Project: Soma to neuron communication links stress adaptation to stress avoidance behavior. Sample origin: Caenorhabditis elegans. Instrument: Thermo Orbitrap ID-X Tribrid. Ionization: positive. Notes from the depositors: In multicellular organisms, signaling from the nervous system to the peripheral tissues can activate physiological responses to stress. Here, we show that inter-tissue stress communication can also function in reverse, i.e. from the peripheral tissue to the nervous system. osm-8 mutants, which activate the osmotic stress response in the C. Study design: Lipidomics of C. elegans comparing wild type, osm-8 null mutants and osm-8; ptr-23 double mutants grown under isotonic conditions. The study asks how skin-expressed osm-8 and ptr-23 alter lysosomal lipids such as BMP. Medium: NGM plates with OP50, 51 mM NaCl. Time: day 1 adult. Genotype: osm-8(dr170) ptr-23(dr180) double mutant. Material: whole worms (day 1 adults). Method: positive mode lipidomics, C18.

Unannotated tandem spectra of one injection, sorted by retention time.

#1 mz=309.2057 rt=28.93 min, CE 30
248.8224 : 8871; 182.7903 : 8538; 136.1422 : 9017; 123.0799 : 9001; 60.0478 : 9999

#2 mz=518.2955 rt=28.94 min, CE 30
507.9181 : 8676; 344.6962 : 8075; 341.1591 : 7856; 123.0796 : 8866; 88.1122 : 9750; 59.0602 : 9999

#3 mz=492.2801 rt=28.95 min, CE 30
248.6530 : 4162; 215.3931 : 4072; 166.2622 : 4755; 130.9285 : 4704; 75.2268 : 4687; 59.0602 : 9999; 53.3719 : 4223

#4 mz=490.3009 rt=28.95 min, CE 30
127.0878 : 4084; 115.8480 : 4890; 110.9742 : 4357; 97.0648 : 4697; 88.1118 : 9999

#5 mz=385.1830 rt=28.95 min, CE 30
167.9511 : 6030; 123.0805 : 9999; 97.0647 : 6713

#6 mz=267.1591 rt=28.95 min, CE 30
244.8436 : 6791; 123.0796 : 9999; 90.8703 : 6445

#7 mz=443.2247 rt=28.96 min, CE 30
421.1289 : 6747; 260.8533 : 7118; 249.2615 : 7221; 136.9906 : 6635; 95.9687 : 6738; 77.8712 : 8686; 59.0607 : 9999

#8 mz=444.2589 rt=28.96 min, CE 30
87.1473 : 9999; 78.2439 : 8813

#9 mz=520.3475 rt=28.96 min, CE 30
275.5721 : 7294; 180.1836 : 6694; 101.0588 : 9999; 59.0606 : 7499

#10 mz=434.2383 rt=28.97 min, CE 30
124.0543 : 4172; 119.0074 : 3955; 88.1121 : 9999; 74.0965 : 5107; 50.9921 : 3972

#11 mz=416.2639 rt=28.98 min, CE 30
304.8376 : 4328; 165.9518 : 3435; 152.6638 : 3466; 88.1120 : 9999; 81.6343 : 3349

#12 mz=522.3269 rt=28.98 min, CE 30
363.7177 : 6142; 303.8246 : 7021; 166.1128 : 7885; 123.0805 : 7904; 113.0597 : 8124; 111.0797 : 6786; 99.0438 : 7143; 97.0650 : 7480; 92.0078 : 6777; 88.1121 : 9999

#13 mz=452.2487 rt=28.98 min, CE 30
209.1643 : 9999; 184.8696 : 8603; 124.6739 : 8466; 111.4357 : 9189

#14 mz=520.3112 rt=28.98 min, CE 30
476.2372 : 9999; 204.0775 : 6640; 123.0804 : 8207; 99.0434 : 8808; 88.1120 : 9213; 59.0605 : 6440

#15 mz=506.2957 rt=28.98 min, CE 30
309.1484 : 3361; 123.0802 : 4072; 101.0599 : 4067; 97.0650 : 4314; 88.1120 : 9999

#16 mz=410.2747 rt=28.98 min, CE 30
281.6856 : 9999; 198.3801 : 7421; 120.2621 : 7328; 102.1768 : 7924; 101.3735 : 6523; 97.0646 : 9472; 93.5014 : 7153; 69.6251 : 7704; 64.5673 : 7812; 58.5226 : 7304

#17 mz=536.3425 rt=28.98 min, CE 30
396.8367 : 6196; 296.3586 : 7099; 95.0721 : 5746; 59.0602 : 9999

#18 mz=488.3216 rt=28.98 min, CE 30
439.2130 : 4140; 384.8926 : 4055; 330.1770 : 4526; 185.9123 : 4306; 88.1119 : 9999

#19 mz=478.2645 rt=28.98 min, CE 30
227.1542 : 8857; 129.1342 : 7377; 123.0805 : 9999; 117.1534 : 8983; 97.0647 : 7133; 78.1117 : 8105; 74.0968 : 9394

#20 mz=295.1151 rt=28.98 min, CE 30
295.1147 : 9999; 273.2169 : 2893; 122.1640 : 2519; 99.9373 : 2549

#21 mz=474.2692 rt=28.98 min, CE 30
423.5603 : 4113; 170.2918 : 3669; 130.7368 : 4619; 120.6685 : 3908; 88.1829 : 3498; 88.1118 : 9999; 87.9806 : 3313; 85.0435 : 3874; 84.8006 : 3813; 58.8095 : 3730

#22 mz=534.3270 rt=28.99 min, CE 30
358.3736 : 7778; 288.0907 : 7646; 258.7294 : 7948; 116.0102 : 7895; 74.0967 : 7250; 59.0606 : 9999

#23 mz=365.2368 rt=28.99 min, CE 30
145.8676 : 9237; 106.4382 : 8056; 95.2394 : 8568; 95.0007 : 8002; 72.3439 : 8993; 59.0604 : 9999

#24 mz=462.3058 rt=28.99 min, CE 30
427.4847 : 3361; 417.2466 : 3027; 385.8361 : 3193; 298.2675 : 2973; 277.9141 : 3164; 215.0634 : 2907; 202.8841 : 3884; 167.1763 : 3596; 131.0978 : 3064; 115.0759 : 3481; 102.1279 : 5659; 97.0650 : 5663; 88.1122 : 9999; 59.0605 : 3838; 52.9069 : 3337

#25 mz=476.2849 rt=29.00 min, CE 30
471.9226 : 6489; 123.0819 : 5766; 121.9700 : 5917; 97.0647 : 6977; 88.1119 : 7519; 74.0965 : 9999; 59.0603 : 6684

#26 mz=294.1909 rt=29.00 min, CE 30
282.4967 : 8031; 271.1909 : 9999; 262.7674 : 8051; 228.5622 : 7343; 152.5954 : 8046; 93.1636 : 8578; 79.0005 : 9193; 64.4533 : 8686; 51.6147 : 8774

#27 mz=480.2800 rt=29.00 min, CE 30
285.7009 : 6987; 283.6364 : 8149; 74.5808 : 9999

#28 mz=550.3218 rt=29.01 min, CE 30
517.2211 : 9999; 272.5927 : 8910; 168.1877 : 9667; 104.5626 : 8188; 78.3519 : 8808; 73.0532 : 9965

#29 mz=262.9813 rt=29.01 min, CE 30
244.2737 : 2120; 221.9565 : 2174; 121.0468 : 2381; 104.9924 : 9999

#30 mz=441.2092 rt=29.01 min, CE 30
356.0085 : 9999; 101.5045 : 8778
